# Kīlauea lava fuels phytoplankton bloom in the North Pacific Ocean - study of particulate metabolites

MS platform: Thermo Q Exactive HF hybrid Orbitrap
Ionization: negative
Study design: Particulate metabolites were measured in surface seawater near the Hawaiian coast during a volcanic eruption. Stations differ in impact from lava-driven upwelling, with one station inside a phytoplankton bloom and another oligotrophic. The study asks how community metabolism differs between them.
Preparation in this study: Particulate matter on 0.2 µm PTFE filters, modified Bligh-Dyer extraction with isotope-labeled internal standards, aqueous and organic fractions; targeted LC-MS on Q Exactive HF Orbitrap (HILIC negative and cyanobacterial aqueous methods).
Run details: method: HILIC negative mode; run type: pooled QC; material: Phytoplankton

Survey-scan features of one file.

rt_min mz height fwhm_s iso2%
4.50 311.1690 1.5e5 11 -
4.50 340.9080 8.6e4 21 -
4.52 150.0854 9.3e4 22 -
4.52 129.0547 6.3e4 16 -
4.53 60.8694 3.2e5 7 -
4.53 140.0095 1.4e5 23 -
4.53 124.9904 8.9e4 33 -
4.55 194.0756 2.1e5 47 -
4.55 63.9995 8.5e4 7 -
4.55 106.9797 8.4e4 18 -
4.55 217.1193 7.7e4 14 -
4.56 139.0315 2.9e5 23 -
4.56 227.7261 1.2e5 16 -
4.58 164.0346 1.1e5 27 -
4.58 210.9316 1.0e5 32 -
4.58 148.1124 6.5e4 16 -
4.58 165.0186 5.3e4 6 -
4.59 61.0027 2.4e5 6 -
4.64 238.1279 2.5e5 132 -
4.64 109.0397 1.9e5 7 -
4.64 266.0896 5.0e4 9 -
4.64 140.0708 4.5e4 8 -
4.66 164.0016 3.6e5 22 -
4.66 117.9276 3.0e5 43 -
4.66 115.0390 1.5e5 25 -
4.66 115.9387 7.2e4 12 -
4.67 60.8694 2.9e5 6 -
4.69 61.0011 3.5e5 11 -
4.69 135.0496 1.4e5 26 -
4.69 227.2013 1.4e5 62 -
4.70 96.9764 3.4e5 195 -
4.70 103.0389 2.3e5 38 -
4.70 61.0091 1.2e5 67 -
4.70 60.9739 1.2e5 33 -
4.73 61.0270 1.9e5 35 -
4.73 60.9742 1.2e5 25 -
4.73 94.0287 7.2e4 17 -
4.75 238.1086 7.2e4 17 -
4.76 60.8693 2.3e5 6 -
4.76 61.0101 1.3e5 17 -
4.76 107.9331 7.0e4 6 -
4.78 280.2648 1.2e5 45 -
4.79 411.0902 1.2e5 35 -
4.79 286.9125 7.0e4 7 -
4.81 292.8918 1.5e5 33 -
4.81 260.1295 5.1e4 5 -
4.83 60.8694 3.5e5 6 -
4.83 107.0352 1.7e5 7 -
4.83 366.0356 1.0e5 28 -
4.84 357.0620 1.2e5 25 -
4.86 61.0274 1.5e5 18 -
4.86 196.9032 6.9e4 32 -
4.90 155.9461 1.6e5 47 -
4.90 60.9668 1.2e5 10 -
4.92 60.8694 3.4e5 6 -
4.92 174.9541 1.3e5 25 -
4.92 168.0329 8.0e4 10 -
4.92 211.2816 7.7e4 27 -
4.92 260.1296 5.9e4 7 -
4.92 136.9358 5.7e4 8 -
4.92 229.1443 5.4e4 6 -
4.93 156.9957 9.6e4 35 -
4.93 156.9433 8.8e4 34 -
4.95 61.0358 1.4e5 26 -
4.97 194.9395 1.2e5 79 -
4.97 76.9902 7.1e4 27 -
4.98 232.9247 2.3e5 50 -
4.98 310.9026 1.4e5 7 -
4.98 192.9109 9.2e4 36 -
4.98 325.1847 8.4e4 68 -
4.98 140.9646 5.4e4 10 -
5.00 129.0911 8.3e4 8 -
5.00 286.9125 7.5e4 7 -
5.03 61.0094 1.2e5 23 -
5.03 132.8669 1.1e5 9 -
5.04 227.7286 1.2e5 41 -
5.04 188.9050 1.1e5 10 -
5.04 212.9374 7.6e4 12 -
5.04 148.1123 6.8e4 9 -
5.06 60.9669 1.4e5 4 -
5.07 226.8009 1.5e5 11 -
5.07 304.7707 1.3e5 7 -
5.09 300.8705 1.6e5 8 -
5.09 60.9737 1.3e5 52 -
5.09 306.7690 8.5e4 8 -
5.11 438.8078 2.8e5 10 -
5.11 224.8033 2.0e5 12 -
5.11 226.8299 1.1e5 6 -
5.11 445.6426 1.0e5 5 -
5.12 217.8358 2.6e5 13 -
5.12 72.9919 1.6e5 81 -
5.12 443.6443 1.5e5 9 -
5.12 440.8064 1.5e5 10 -
5.12 378.8482 8.3e4 7 -
5.12 61.0169 8.1e4 8 -
5.14 60.8694 3.6e5 9 -
5.14 61.0022 1.7e5 4 -
5.14 60.9572 1.6e5 7 -
5.15 311.1691 8.6e4 8 -
5.17 61.9980 1.3e5 9 -
